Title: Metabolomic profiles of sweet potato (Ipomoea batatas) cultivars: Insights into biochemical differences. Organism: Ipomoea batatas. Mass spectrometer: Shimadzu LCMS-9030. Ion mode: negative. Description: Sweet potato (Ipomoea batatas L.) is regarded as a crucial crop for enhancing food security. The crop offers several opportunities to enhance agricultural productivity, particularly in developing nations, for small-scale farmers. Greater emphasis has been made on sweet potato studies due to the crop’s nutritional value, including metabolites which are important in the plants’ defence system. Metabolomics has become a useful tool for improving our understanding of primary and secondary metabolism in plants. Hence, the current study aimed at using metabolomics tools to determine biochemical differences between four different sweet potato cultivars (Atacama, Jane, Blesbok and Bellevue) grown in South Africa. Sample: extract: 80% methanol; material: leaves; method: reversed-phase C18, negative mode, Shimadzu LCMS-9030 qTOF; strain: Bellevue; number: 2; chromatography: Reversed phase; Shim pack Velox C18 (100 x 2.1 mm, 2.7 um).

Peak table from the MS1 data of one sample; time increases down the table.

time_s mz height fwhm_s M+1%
29 162.8390 1.2e3 1 -
29 219.8454 9.9e2 1 -
29 160.8418 9.6e2 1 -
30 226.9661 1.3e3 2 -
30 275.9069 1.2e3 1 -
30 322.9416 1.7e3 2 -
30 340.9467 1.2e3 1 -
30 389.8866 1.1e3 2 -
30 382.9252 1.1e3 2 -
30 264.9279 2.1e3 2 -
30 380.9262 1.8e3 2 -
30 496.9062 1.2e3 1 -
30 454.9272 1.1e3 1 -
30 262.9300 3.3e3 2 -
30 376.9109 1.8e3 2 -
30 494.9071 1.7e3 1 -
30 402.9175 1.6e3 2 37
30 381.9278 9.6e2 1 -
30 458.8707 9.4e2 2 -
31 418.8905 1.4e3 2 -
31 378.9087 1.4e3 2 -
31 263.9314 1.1e3 2 -
31 541.9029 3.0e3 2 -
31 588.9061 2.9e3 2 53
31 516.9015 2.3e3 2 -
31 273.0572 1.3e3 3 -
31 845.8622 1.2e3 1 -
31 630.8860 1.2e3 2 -
31 628.8881 2.4e3 1 -
31 558.9101 2.1e3 1 54
31 654.8842 1.7e3 2 60
31 627.8879 1.6e3 2 -
31 645.8971 1.2e3 1 -
31 561.9106 1.1e3 1 58
31 817.8654 1.1e3 1 -
31 646.8953 9.6e2 1 -
31 586.9064 3.1e3 2 -
31 587.9077 2.4e3 2 -
31 758.8762 1.6e3 1 -
31 760.8754 1.6e3 2 -
31 788.8694 1.5e3 1 70
31 759.8744 1.4e3 2 -
31 702.8864 1.4e3 2 -
31 701.8894 1.3e3 1 -
31 672.8883 1.2e3 1 -
31 816.8652 1.1e3 1 -
31 703.8860 1.1e3 1 56
31 930.8455 1.0e3 1 -
32 514.9041 4.1e3 2 50
32 359.9459 4.1e3 2 -
32 513.9068 3.5e3 2 -
32 730.8778 1.7e3 2 74
32 902.8506 1.5e3 1 78
32 844.8593 1.4e3 1 -
32 761.8760 1.3e3 1 73
32 616.8992 1.2e3 1 52
32 901.8522 1.1e3 1 -
32 647.8923 1.0e3 1 -
32 626.8856 1.9e3 2 -
32 758.8548 1.8e3 1 -
32 670.8666 2.1e3 1 -
32 247.9636 1.2e3 3 -
32 624.8621 1.1e3 1 -
32 510.8815 2.3e3 1 46
32 672.8659 2.0e3 1 -
32 671.8677 1.5e3 1 -
32 560.8859 1.3e3 1 -
32 446.9044 1.0e3 1 -
32 506.8769 9.4e2 1 -
32 276.9558 2.5e3 3 -
32 396.9007 2.1e3 2 -
32 470.9017 1.9e3 1 46
32 398.8991 1.6e3 1 27
32 526.8673 1.6e3 1 -
32 392.8967 1.3e3 1 -
32 364.9018 1.1e3 1 -
32 303.9122 1.0e3 2 -
33 278.9157 2.6e3 1 -
33 476.8584 2.4e3 1 -
33 478.8566 1.6e3 1 -
33 164.9351 1.5e3 2 -
33 668.8416 1.1e3 1 -
33 674.8003 1.0e3 1 -
33 675.8012 9.7e2 1 -
33 397.9023 9.4e2 1 -
33 560.8197 2.4e3 1 46
33 362.8778 2.0e3 1 -
33 638.8245 1.8e3 1 49
33 644.7825 1.7e3 1 -
33 528.8677 1.4e3 1 -
33 722.7864 1.4e3 1 -
33 130.9833 1.2e3 3 -
33 280.9128 1.0e3 1 -
33 200.9737 1.0e3 3 -
33 279.9162 9.8e2 1 -
33 385.0300 9.5e2 1 -
33 730.7420 9.4e2 1 -
33 446.8400 2.5e3 1 33
33 356.9208 2.3e3 2 -
33 444.8801 1.3e3 1 -
